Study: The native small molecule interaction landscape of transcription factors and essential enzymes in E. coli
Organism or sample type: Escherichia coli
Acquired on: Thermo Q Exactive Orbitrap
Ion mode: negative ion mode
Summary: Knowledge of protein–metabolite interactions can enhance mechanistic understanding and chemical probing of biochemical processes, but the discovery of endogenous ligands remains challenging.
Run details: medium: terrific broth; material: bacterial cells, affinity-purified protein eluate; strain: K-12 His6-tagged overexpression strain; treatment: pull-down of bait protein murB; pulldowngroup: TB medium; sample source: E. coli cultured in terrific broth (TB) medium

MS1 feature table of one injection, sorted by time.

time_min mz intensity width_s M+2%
4.60 255.160 1.7e4 33 -
4.60 271.227 1.4e4 20 -
4.62 226.071 6.4e4 9 -
4.62 279.087 3.6e4 5 -
4.62 451.254 2.7e4 23 -
4.62 226.006 2.1e4 100 -
4.62 226.108 1.9e4 23 -
4.62 327.145 1.9e4 34 -
4.62 271.155 1.8e4 32 -
4.62 456.803 1.5e4 13 -
4.62 405.212 1.5e4 14 -
4.62 188.100 1.5e4 10 -
4.64 228.160 1.1e5 6 -
4.64 231.175 1.6e4 9 -
4.64 305.124 1.5e4 11 -
4.64 357.192 1.3e4 11 -
4.66 207.138 7.2e4 17 -
4.66 227.004 1.8e4 73 -
4.66 109.028 1.6e4 96 -
4.70 165.058 1.2e5 8 -
4.70 186.120 1.3e4 10 -
4.72 201.039 1.4e4 17 -
4.75 182.008 5.5e4 8 -
4.75 391.197 2.4e4 103 -
4.75 114.935 2.1e4 120 -
4.75 158.992 1.9e4 29 -
4.75 390.831 1.8e4 100 -
4.75 247.170 1.6e4 54 -
4.75 171.847 1.6e4 26 -
4.77 169.069 1.7e4 41 -
4.79 127.014 1.6e4 41 -
4.81 285.207 2.4e4 13 -
4.81 190.980 1.7e4 23 -
4.81 311.150 1.6e4 17 -
4.81 281.160 1.5e4 22 -
4.81 1381.967 1.4e4 11 -
4.83 132.065 1.6e4 11 -
4.83 341.288 1.6e4 22 -
4.83 230.945 1.4e4 17 -
4.85 187.115 1.7e4 197 -
4.85 270.215 1.5e4 11 -
4.85 186.981 1.4e4 8 -
4.87 131.053 1.9e4 286 -
4.87 216.830 1.5e4 27 -
4.89 207.050 2.2e4 201 -
4.89 237.134 1.8e4 83 -
4.94 201.149 2.0e4 39 -
4.94 371.171 1.3e4 11 -
4.96 242.147 2.5e4 13 -
4.98 214.152 1.4e4 8 -
4.98 297.959 1.3e4 14 -
4.98 509.296 1.2e4 8 -
4.98 211.170 1.2e4 23 -
5.02 168.102 1.8e4 162 -
5.02 209.154 1.4e4 22 -
5.02 355.176 1.3e4 14 -
5.02 118.941 1.3e4 24 -
5.04 250.144 1.8e4 41 -
5.04 239.059 1.6e4 51 -
5.06 125.899 8.7e4 52 -
5.06 271.191 3.1e4 6 -
5.06 373.186 2.7e4 97 -
5.06 359.171 2.4e4 38 -
5.06 297.170 2.0e4 36 -
5.06 171.847 1.8e4 9 -
5.06 181.013 1.6e4 13 -
5.06 259.155 1.6e4 17 -
5.06 210.040 1.5e4 40 -
5.06 327.144 1.4e4 11 -
5.06 287.150 1.3e4 8 -
5.09 155.030 4.2e4 6 -
5.09 234.932 1.9e4 111 -
5.09 212.092 1.6e4 20 -
5.13 315.181 2.3e4 73 -
5.13 174.949 1.7e4 32 -
5.13 188.100 1.6e4 19 -
5.13 226.108 1.5e4 9 -
5.13 275.150 1.5e4 6 -
5.13 190.980 1.4e4 6 -
5.15 172.974 2.2e4 214 -
5.15 302.985 1.8e4 119 -
5.15 281.139 1.6e4 73 -
5.17 249.097 1.8e4 43 -
5.17 233.066 1.6e4 22 -
5.19 118.028 1.9e4 235 -
5.21 313.931 4.9e4 24 -
5.21 137.034 2.5e4 295 -
5.21 368.870 2.5e4 27 -
5.21 195.050 2.4e4 101 -
5.21 174.946 2.3e4 10 -
5.21 343.176 2.2e4 15 -
5.21 165.003 2.1e4 174 -
5.21 152.985 2.0e4 69 -
5.21 389.181 1.9e4 26 -
5.21 317.124 1.8e4 18 -
5.21 167.107 1.8e4 43 -
5.21 299.113 1.7e4 36 -
5.21 307.139 1.7e4 23 -
5.21 221.066 1.6e4 24 -
5.23 191.019 6.8e4 24 -
5.23 176.935 4.1e4 14 -
5.23 290.893 3.7e4 33 -
5.23 219.050 1.8e4 41 -
5.23 236.886 1.8e4 16 -
5.23 157.013 1.7e4 27 -
5.23 269.176 1.6e4 19 -
5.23 204.087 1.5e4 20 -
5.26 196.894 4.7e4 11 -
5.26 249.149 2.5e4 316 -
5.26 128.070 2.2e4 278 -
5.26 194.988 1.5e4 8 -
5.26 359.207 1.5e4 10 -
5.28 217.853 9.3e4 19 -
5.28 294.831 4.3e4 9 -
5.28 171.977 2.9e4 199 -
5.28 343.139 1.7e4 57 -
5.28 196.024 1.6e4 22 -
5.28 271.155 1.5e4 14 -
5.30 214.858 4.1e4 18 -
5.30 180.841 3.8e4 25 -
5.30 218.851 2.2e4 16 -
5.32 240.087 6.4e4 13 -
5.32 256.846 4.8e4 22 -
5.32 178.843 3.6e4 22 -
5.32 176.894 3.3e4 32 -
5.32 351.860 2.6e4 27 -
5.32 223.097 1.7e4 73 -
5.34 204.945 7.8e4 6 -
5.34 206.943 6.1e4 5 -
5.34 160.955 5.6e4 5 -
5.34 197.902 2.9e4 98 -
5.34 255.160 2.3e4 79 -
5.34 145.068 1.5e4 8 -
5.38 119.024 3.6e4 359 -
5.38 242.220 2.5e4 297 -
5.38 195.065 2.1e4 214 -
5.38 280.851 1.6e4 22 -
5.42 119.052 1.3e5 28 -
5.42 340.794 2.2e4 20 -
5.42 278.828 2.1e4 15 -
5.45 156.920 5.5e4 62 -
5.45 138.909 2.3e4 41 -
5.45 144.102 2.0e4 11 -
5.47 165.091 1.9e4 112 -
5.47 300.810 1.8e4 10 -
5.47 341.288 1.5e4 18 -
5.51 131.016 2.9e4 328 -
5.51 285.207 2.4e4 5 -
5.51 143.914 2.0e4 47 -
5.53 179.074 1.0e5 8 -
5.53 215.164 6.0e4 9 -
5.53 201.039 2.1e4 57 -
5.53 271.227 1.3e4 11 -
5.55 125.899 6.7e4 8 -
5.55 127.002 1.8e4 16 -
5.55 226.006 1.4e4 15 -
5.57 127.013 1.8e4 23 -
5.61 178.902 8.0e4 55 -
5.61 167.037 7.9e4 46 -
5.61 277.144 7.7e4 6 -
5.61 144.073 1.8e4 50 -
5.61 125.034 1.7e4 24 -
5.64 244.874 5.3e4 44 -
5.64 150.008 2.3e4 81 -
5.64 241.870 1.8e4 33 -
5.64 144.974 1.7e4 27 -
5.66 350.839 1.9e4 27 -
5.66 174.048 1.5e4 9 -
5.68 125.899 7.9e4 18 -
5.68 158.992 2.4e4 47 -
5.68 166.956 2.3e4 37 -
5.68 210.040 2.0e4 22 -
5.68 269.077 1.9e4 55 -
5.68 174.961 1.5e4 10 -
5.70 284.867 4.2e4 43 -
5.70 299.186 2.7e4 89 -
5.70 269.175 1.8e4 43 -
5.70 287.150 1.5e4 8 -
5.70 263.113 1.5e4 15 -
5.72 180.988 7.9e4 14 -
5.72 221.117 1.9e4 52 -
5.72 257.066 1.7e4 17 -
5.72 271.082 1.5e4 15 -
5.74 244.985 1.3e5 13 -
5.74 224.915 2.4e4 46 -
5.74 163.079 1.9e4 50 -
5.74 264.908 1.6e4 24 -
5.74 118.941 1.5e4 20 -
5.74 275.150 1.4e4 11 -
5.76 334.896 6.0e4 29 -
5.76 294.903 3.3e4 29 -
5.76 145.068 1.7e4 25 -
5.78 146.045 2.3e4 291 -
5.78 271.155 1.5e4 17 -
5.81 188.938 4.9e4 37 -
5.81 160.083 4.0e4 17 -
5.81 390.831 2.2e4 30 -
5.81 206.949 1.9e4 17 -
5.81 296.919 1.7e4 14 -
5.81 167.107 1.4e4 22 -
